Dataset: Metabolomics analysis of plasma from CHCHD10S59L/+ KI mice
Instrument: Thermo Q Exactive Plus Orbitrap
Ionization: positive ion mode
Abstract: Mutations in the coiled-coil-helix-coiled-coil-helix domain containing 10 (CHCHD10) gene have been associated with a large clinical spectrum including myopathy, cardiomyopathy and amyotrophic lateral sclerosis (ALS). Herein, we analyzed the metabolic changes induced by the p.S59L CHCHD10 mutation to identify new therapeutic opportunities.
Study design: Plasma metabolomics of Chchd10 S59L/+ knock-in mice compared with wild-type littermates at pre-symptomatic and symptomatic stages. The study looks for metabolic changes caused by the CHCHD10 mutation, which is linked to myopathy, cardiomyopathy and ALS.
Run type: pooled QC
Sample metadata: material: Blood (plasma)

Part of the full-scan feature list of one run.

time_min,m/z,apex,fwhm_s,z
17.51,349.019,2.4e6,2,1
17.51,104.108,2.2e6,2,1
17.51,140.962,7.3e5,1,-
17.51,113.964,6.4e5,2,-
17.51,144.982,5.9e5,2,-
17.52,143.959,9.3e5,2,-
17.52,303.885,2.8e6,2,1
17.52,139.988,2.8e6,2,1
17.52,223.989,2.1e6,2,-
17.52,494.813,1.9e6,1,1
17.52,471.797,1.6e6,1,-
17.52,470.813,1.2e6,1,1
17.52,504.835,1.1e6,3,1
17.52,299.890,1.1e6,1,1
17.52,181.989,1.1e6,2,-
17.52,453.786,1.0e6,1,1
17.52,116.972,9.7e5,2,-
17.52,140.996,9.5e5,2,-
17.52,486.824,8.5e5,2,1
17.52,523.856,8.4e5,3,1
17.52,186.957,8.0e5,2,-
17.52,128.951,7.6e5,2,-
17.52,200.973,7.6e5,2,-
17.52,512.824,6.8e5,1,-
17.52,482.830,6.6e5,2,1
17.52,226.013,6.5e5,2,-
17.52,169.978,6.4e5,2,-
17.52,158.962,5.9e5,2,-
17.52,199.988,5.5e5,2,-
17.52,306.893,5.5e5,1,-
17.52,161.970,4.9e5,2,-
17.52,541.867,4.8e5,2,1
17.52,182.962,4.5e5,2,-
17.52,492.818,4.2e5,1,-
17.52,170.118,4.0e5,2,-
17.53,527.851,1.1e6,2,1
17.57,361.224,1.2e6,3,2
17.60,132.066,4.1e5,16,-
17.62,104.108,8.3e5,7,-
17.70,132.066,4.4e5,2,-
17.74,500.840,1.2e6,5,1
17.74,139.988,5.1e5,3,-
17.74,315.635,2.0e6,4,2
17.75,246.182,2.8e6,2,1
17.77,132.066,6.1e5,4,-
17.77,61.041,4.7e5,11,-
17.77,308.627,9.0e5,3,2
17.80,228.098,1.1e6,3,1
17.80,83.061,4.8e5,23,-
17.80,61.041,4.5e5,2,-
17.82,242.643,2.0e6,3,2
17.83,112.076,6.0e5,28,-
17.83,61.041,5.3e5,1,-
17.84,132.066,1.0e6,4,-
17.84,102.055,5.7e5,8,-
17.84,88.040,5.4e5,13,-
17.84,100.076,4.3e5,34,-
17.85,331.055,8.4e5,22,1
17.85,61.041,6.0e5,2,-
17.85,146.165,4.0e5,3,-
17.86,125.987,7.8e5,11,-
17.86,84.960,4.9e5,12,-
17.86,132.066,1.1e6,2,-
17.86,74.097,6.6e5,2,-
17.87,167.013,9.0e5,13,-
17.87,331.046,6.4e5,10,-
17.88,102.055,6.2e5,3,-
17.88,439.680,1.3e6,4,2
17.89,119.090,6.8e5,39,-
17.90,357.250,9.9e5,3,1
17.90,61.041,6.8e5,3,-
17.90,179.129,1.2e6,3,2
17.90,74.097,6.4e5,3,-
17.91,132.066,1.2e6,2,-
17.93,102.055,7.3e5,2,-
17.93,74.097,5.5e5,1,-
17.94,189.087,7.1e5,15,-
17.95,132.066,1.4e6,3,-
17.95,74.097,5.9e5,4,-
17.96,119.090,7.4e5,2,-
17.96,203.103,4.1e5,12,-
17.96,247.093,6.9e5,21,-
17.97,114.092,6.2e5,15,-
17.98,88.040,5.4e5,3,-
17.99,74.061,4.8e5,9,-
17.99,61.041,8.0e5,5,-
18.00,177.087,2.4e6,28,-
18.00,102.055,8.4e5,5,-
18.00,114.092,6.1e5,2,-
18.00,638.102,5.4e5,24,1
18.01,132.066,1.5e6,3,-
18.01,88.040,5.1e5,1,-
18.01,112.076,8.0e5,10,-
18.01,134.045,5.1e5,62,-
18.02,551.323,4.2e5,6,2
18.02,132.066,1.3e6,2,-
18.02,271.141,6.3e5,3,-
18.03,500.840,7.0e5,1,-
18.03,88.040,4.6e5,1,-
18.03,184.986,4.4e5,1,-
